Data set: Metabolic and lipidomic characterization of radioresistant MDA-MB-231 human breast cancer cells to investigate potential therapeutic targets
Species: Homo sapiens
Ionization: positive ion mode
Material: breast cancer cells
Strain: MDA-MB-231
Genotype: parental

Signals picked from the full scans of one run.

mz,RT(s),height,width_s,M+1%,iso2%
815.3,35,2.4e4,10,-,-
747.6,35,2.2e4,1,-,-
734.1,35,1.9e4,1,-,-
639.7,35,1.5e4,6,-,-
718.4,35,2.2e4,5,61,-
796.5,35,2.1e4,4,-,-
799.4,35,1.6e4,3,-,-
626.0,35,1.6e4,7,-,-
776.7,35,2.2e4,2,-,-
808.2,35,1.9e4,4,-,-
676.9,35,1.5e4,8,-,-
592.7,35,2.6e4,8,-,-
732.1,35,2.1e4,1,-,-
532.2,36,2.5e4,6,-,-
616.4,36,2.1e4,1,-,-
795.9,36,1.7e4,12,-,-
680.0,36,1.6e4,3,-,-
615.6,36,1.5e4,2,-,-
759.2,36,2.8e4,8,-,-
508.6,36,2.3e4,5,-,-
1036.8,36,1.5e4,3,-,-
607.2,36,1.8e4,9,-,-
748.8,36,1.6e4,3,-,-
756.4,36,1.5e4,1,-,-
836.6,36,1.5e4,3,-,-
810.3,36,1.7e4,3,-,-
808.6,36,2.2e4,4,-,-
590.8,36,2.0e4,5,-,-
703.2,36,1.7e4,5,-,-
596.0,36,1.7e4,3,-,-
687.7,36,1.6e4,6,-,-
532.3,36,2.4e4,1,-,-
593.6,36,2.1e4,11,-,-
748.4,36,2.1e4,5,61,-
768.5,36,2.0e4,3,-,-
565.2,36,1.9e4,3,-,-
579.7,36,1.9e4,9,-,-
784.2,36,1.6e4,1,-,-
578.8,37,3.0e4,6,-,-
896.1,37,2.2e4,7,-,-
835.0,37,2.0e4,7,73,-
805.7,37,1.5e4,3,-,-
684.2,37,1.5e4,3,-,-
789.5,37,2.6e4,3,-,-
774.4,37,2.5e4,2,-,-
624.7,37,2.2e4,5,-,-
622.9,37,1.8e4,14,-,-
1041.0,37,1.9e4,1,-,-
820.6,37,3.1e4,2,47,-
626.9,37,2.5e4,8,-,-
836.3,37,1.7e4,6,-,-
986.2,37,1.7e4,5,-,-
686.1,37,1.6e4,4,-,-
706.5,37,2.3e4,5,-,-
768.4,37,2.2e4,5,75,-
776.1,37,1.7e4,3,-,-
824.9,37,1.7e4,6,-,-
598.4,37,1.7e4,5,-,-
809.5,37,1.7e4,9,-,-
1043.3,37,1.5e4,2,-,-
814.8,37,2.1e4,5,-,-
896.5,37,2.0e4,9,-,-
894.9,37,1.7e4,3,-,-
1040.3,37,1.5e4,4,-,-
522.6,37,2.1e4,12,-,-
615.2,37,1.9e4,1,-,-
629.1,37,1.6e4,3,-,-
835.3,37,1.6e4,2,-,-
641.1,37,2.0e4,15,-,-
704.4,37,1.9e4,4,-,-
824.8,37,1.9e4,7,-,-
895.8,37,1.8e4,5,-,-
756.5,37,1.6e4,2,-,-
533.1,37,1.5e4,9,-,-
732.1,38,3.0e4,1,-,-
608.2,38,2.2e4,3,-,-
775.2,38,2.2e4,9,-,-
1014.8,38,2.0e4,3,-,-
703.7,38,2.0e4,4,-,-
768.7,38,1.8e4,1,-,-
639.3,38,1.5e4,8,-,-
598.1,38,1.5e4,9,-,-
783.6,38,2.0e4,7,-,-
831.2,38,2.0e4,6,-,-
719.5,38,1.9e4,8,-,-
706.9,38,1.8e4,2,-,-
616.8,38,1.7e4,9,-,-
836.0,38,1.6e4,4,-,-
687.3,38,1.6e4,9,-,-
677.0,38,1.6e4,8,-,-
1037.4,38,1.5e4,1,-,-
721.4,38,2.3e4,3,-,-
810.5,38,2.0e4,7,-,-
834.5,38,2.0e4,4,-,-
1035.9,38,1.9e4,3,-,-
796.5,38,1.8e4,2,-,-
684.2,38,1.7e4,2,-,-
607.2,38,1.6e4,2,-,-
522.8,38,1.6e4,16,-,-
735.5,38,1.6e4,5,-,-
